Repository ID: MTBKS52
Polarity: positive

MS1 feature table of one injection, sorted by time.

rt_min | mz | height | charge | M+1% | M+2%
17.68 | 1076.782 | 2.3e1 | - | - | -
17.68 | 1075.718 | 2.3e1 | - | - | -
17.68 | 1045.749 | 2.2e1 | - | - | -
17.68 | 1618.635 | 2.1e1 | - | - | -
17.68 | 1008.796 | 2.1e1 | - | - | -
17.69 | 945.832 | 5.9e1 | - | - | -
17.69 | 644.604 | 5.0e1 | - | - | -
17.69 | 658.612 | 5.0e1 | - | - | -
17.69 | 1149.797 | 4.8e1 | - | - | -
17.69 | 631.581 | 4.2e1 | - | - | -
17.69 | 661.631 | 3.5e1 | - | - | -
17.69 | 730.708 | 3.4e1 | - | - | -
17.69 | 651.656 | 2.9e1 | - | - | -
17.69 | 547.489 | 2.7e1 | - | - | -
17.69 | 1518.719 | 2.5e1 | - | - | -
17.70 | 1246.755 | 5.7e1 | - | - | -
17.70 | 630.594 | 5.5e1 | - | - | -
17.70 | 938.753 | 5.3e1 | - | - | -
17.70 | 1210.717 | 4.3e1 | - | - | -
17.70 | 574.517 | 3.2e1 | - | - | -
17.70 | 1382.741 | 3.2e1 | - | - | -
17.70 | 1586.707 | 3.1e1 | - | - | -
17.70 | 627.554 | 3.1e1 | - | - | -
17.71 | 734.783 | 6.0e1 | - | - | -
17.71 | 609.463 | 4.8e1 | - | - | -
17.71 | 1081.804 | 4.6e1 | - | - | -
17.71 | 822.522 | 4.4e1 | - | - | -
17.71 | 584.594 | 3.8e1 | - | - | -
17.71 | 684.630 | 3.6e1 | - | - | -
17.71 | 600.529 | 3.5e1 | - | - | -
17.71 | 534.495 | 3.1e1 | - | - | -
17.71 | 1346.675 | 3.0e1 | - | - | -
17.71 | 504.442 | 1.8e1 | - | - | -
17.72 | 1217.786 | 4.1e1 | - | - | -
17.72 | 735.771 | 3.0e1 | - | - | -
17.72 | 909.783 | 3.0e1 | - | - | -
17.72 | 625.530 | 2.4e1 | - | - | -
17.72 | 1353.766 | 2.4e1 | - | - | -
17.72 | 446.888 | 2.3e1 | - | - | -
17.72 | 1076.761 | 1.9e1 | - | - | -
17.72 | 922.519 | 1.6e1 | - | - | -
17.72 | 1028.291 | 1.3e1 | - | - | -
17.72 | 809.862 | 5.2e1 | - | - | -
17.72 | 1021.654 | 4.8e1 | 1 | 83 | -
17.72 | 688.659 | 4.8e1 | - | - | -
17.72 | 1013.826 | 4.2e1 | - | - | -
17.72 | 565.541 | 4.0e1 | - | - | -
17.72 | 659.624 | 3.6e1 | - | - | -
17.72 | 655.594 | 3.0e1 | - | - | -
17.72 | 572.522 | 2.6e1 | - | - | -
17.72 | 922.794 | 2.4e1 | - | - | -
17.72 | 1550.667 | 2.4e1 | - | - | -
17.72 | 520.483 | 2.3e1 | - | - | -
17.72 | 1422.746 | 1.8e1 | - | - | -
17.72 | 871.793 | 1.7e1 | - | - | -
17.72 | 1822.602 | 1.3e1 | - | - | -
17.73 | 870.764 | 6.0e1 | - | - | -
17.73 | 638.657 | 5.5e1 | - | - | -
17.73 | 877.843 | 5.5e1 | - | - | -
17.73 | 621.604 | 5.0e1 | - | - | -
17.73 | 589.543 | 4.8e1 | - | - | -
17.73 | 672.629 | 4.6e1 | - | - | -
17.73 | 1450.710 | 2.3e1 | - | - | -
17.73 | 719.737 | 2.3e1 | - | - | -
17.74 | 693.691 | 3.0e1 | - | - | -
17.74 | 822.974 | 1.9e1 | - | - | -
17.74 | 1330.731 | 1.6e1 | - | - | -
17.75 | 658.622 | 4.8e1 | - | - | -
17.75 | 526.530 | 4.4e1 | - | - | -
17.75 | 548.506 | 4.1e1 | - | - | -
17.75 | 631.588 | 4.1e1 | - | - | -
17.75 | 698.662 | 3.2e1 | - | - | -
17.75 | 556.581 | 2.1e1 | - | - | -
17.75 | 818.775 | 1.7e1 | - | - | -
17.75 | 939.765 | 1.6e1 | - | - | -
17.75 | 1223.710 | 1.6e1 | - | - | -
17.76 | 591.556 | 4.5e1 | - | - | -
17.76 | 688.675 | 4.4e1 | - | - | -
17.76 | 628.577 | 4.4e1 | - | - | -
17.76 | 656.598 | 4.4e1 | - | - | -
17.76 | 612.626 | 3.9e1 | - | - | -
17.76 | 575.525 | 3.8e1 | - | - | -
17.76 | 675.641 | 3.4e1 | - | - | -
17.76 | 551.531 | 3.4e1 | - | - | -
17.76 | 510.504 | 3.1e1 | - | - | -
17.76 | 611.628 | 3.0e1 | - | - | -
17.76 | 703.865 | 2.2e1 | - | - | -
17.76 | 1414.669 | 2.0e1 | - | - | -
17.77 | 568.575 | 5.6e1 | - | - | -
17.77 | 579.563 | 5.1e1 | - | - | -
17.77 | 577.544 | 5.0e1 | - | - | -
17.77 | 524.511 | 4.6e1 | - | - | -
17.77 | 539.523 | 4.3e1 | - | - | -
17.77 | 574.523 | 4.3e1 | - | - | -
17.77 | 635.625 | 4.1e1 | - | - | -
17.77 | 672.641 | 4.1e1 | - | - | -
17.77 | 666.813 | 4.0e1 | - | - | -
17.77 | 586.537 | 3.6e1 | - | - | -
17.77 | 508.485 | 3.3e1 | - | - | -
17.77 | 585.501 | 2.8e1 | - | - | -
17.77 | 521.482 | 2.1e1 | - | - | -
17.77 | 518.460 | 2.0e1 | - | - | -
17.77 | 833.635 | 1.6e1 | - | - | -
17.78 | 678.687 | 5.9e1 | - | - | -
17.78 | 401.935 | 5.8e1 | - | - | -
17.78 | 643.589 | 3.5e1 | - | - | -
17.78 | 626.554 | 3.3e1 | - | - | -
17.78 | 215.128 | 2.8e1 | - | - | -
17.78 | 717.694 | 2.4e1 | - | - | -
17.78 | 523.497 | 2.2e1 | - | - | -
17.78 | 304.976 | 2.1e1 | - | - | -
17.78 | 550.526 | 5.7e1 | - | - | -
17.78 | 579.556 | 5.0e1 | - | - | -
17.78 | 593.574 | 4.9e1 | - | - | -
17.78 | 642.584 | 4.8e1 | - | - | -
17.78 | 565.551 | 3.9e1 | - | - | -
17.78 | 729.719 | 1.9e1 | - | - | -
17.79 | 666.687 | 4.2e1 | - | - | -
17.79 | 567.564 | 4.1e1 | - | - | -
17.79 | 242.922 | 2.7e1 | - | - | -
17.80 | 687.646 | 3.2e1 | - | - | -
17.82 | 408.790 | 4.2e1 | - | - | -
17.82 | 101.507 | 3.0e1 | - | - | -
17.82 | 178.990 | 2.8e1 | - | - | -
17.83 | 102.507 | 3.9e1 | - | - | -
17.83 | 473.735 | 2.7e1 | - | - | -
17.83 | 705.571 | 1.4e1 | - | - | -
17.83 | 183.964 | 4.3e1 | - | - | -
17.84 | 358.813 | 5.1e1 | - | - | -
17.84 | 246.868 | 4.2e1 | - | - | -
17.84 | 126.964 | 4.0e1 | - | - | -
17.85 | 199.986 | 2.2e1 | - | - | -
17.86 | 139.469 | 2.5e1 | - | - | -
17.87 | 488.736 | 1.9e1 | - | - | -
17.87 | 108.963 | 1.7e1 | - | - | -
17.87 | 158.003 | 1.6e1 | - | - | -
17.87 | 493.712 | 1.5e1 | - | - | -
17.88 | 370.832 | 4.5e1 | - | - | -
17.88 | 286.883 | 3.4e1 | - | - | -
17.88 | 212.884 | 3.1e1 | - | - | -
17.88 | 546.646 | 3.0e1 | - | - | -
17.88 | 215.890 | 2.4e1 | - | - | -
17.88 | 547.636 | 1.9e1 | - | - | -
17.88 | 491.703 | 1.7e1 | - | - | -
17.88 | 687.581 | 1.6e1 | - | - | -
17.88 | 127.965 | 1.4e1 | - | - | -
17.89 | 425.755 | 5.5e1 | - | - | -
17.89 | 245.867 | 4.8e1 | - | - | -
17.89 | 131.933 | 4.8e1 | - | - | -
17.89 | 174.954 | 3.6e1 | - | - | -
17.89 | 414.736 | 1.7e1 | - | - | -
17.89 | 172.958 | 5.8e1 | - | - | -
17.89 | 446.713 | 3.9e1 | - | - | -
17.89 | 214.888 | 2.3e1 | - | - | -
17.89 | 592.636 | 1.9e1 | - | - | -
17.90 | 156.970 | 5.4e1 | - | - | -
17.90 | 270.886 | 4.7e1 | - | - | -
17.91 | 145.932 | 4.3e1 | - | - | -
17.91 | 434.715 | 2.7e1 | - | - | -
17.92 | 275.886 | 5.1e1 | - | - | -
17.92 | 112.958 | 4.6e1 | - | - | -
17.92 | 434.708 | 2.0e1 | - | - | -
17.93 | 287.884 | 3.3e1 | - | - | -
17.93 | 163.991 | 2.4e1 | - | - | -
17.93 | 137.962 | 2.0e1 | - | - | -
17.94 | 408.777 | 3.5e1 | - | - | -
17.94 | 117.936 | 2.3e1 | - | - | -
17.94 | 127.970 | 1.9e1 | - | - | -
17.94 | 137.987 | 1.9e1 | - | - | -
17.95 | 110.519 | 3.6e1 | - | - | -
17.95 | 109.020 | 1.6e1 | - | - | -
17.95 | 426.741 | 1.3e1 | - | - | -
17.96 | 147.968 | 5.7e1 | - | - | -
17.96 | 405.797 | 2.2e1 | - | - | -
17.96 | 230.890 | 1.5e1 | - | - | -
17.97 | 275.891 | 4.5e1 | - | - | -
17.97 | 414.747 | 4.3e1 | - | - | -
17.97 | 145.935 | 3.3e1 | - | - | -
17.97 | 146.976 | 2.5e1 | - | - | -
17.97 | 134.473 | 1.7e1 | - | - | -
17.98 | 310.846 | 4.2e1 | - | - | -
17.98 | 455.771 | 2.7e1 | - | - | -
17.98 | 336.852 | 2.3e1 | - | - | -
17.98 | 111.517 | 1.7e1 | - | - | -
17.98 | 124.958 | 1.4e1 | - | - | -
17.98 | 576.680 | 1.4e1 | - | - | -
17.99 | 385.822 | 4.8e1 | - | - | -
17.99 | 305.863 | 4.3e1 | - | - | -
17.99 | 187.956 | 1.3e1 | - | - | -
17.99 | 335.873 | 1.2e1 | - | - | -
18.00 | 159.968 | 5.9e1 | - | - | -
18.00 | 131.971 | 2.8e1 | - | - | -
18.00 | 414.740 | 4.8e1 | - | - | -
18.00 | 350.863 | 2.8e1 | - | - | -
18.00 | 206.433 | 1.9e1 | - | - | -
18.00 | 351.868 | 1.9e1 | - | - | -
18.00 | 134.477 | 1.5e1 | - | - | -
18.00 | 191.933 | 1.3e1 | - | - | -
18.01 | 210.920 | 4.5e1 | - | - | -
18.01 | 410.764 | 1.9e1 | - | - | -
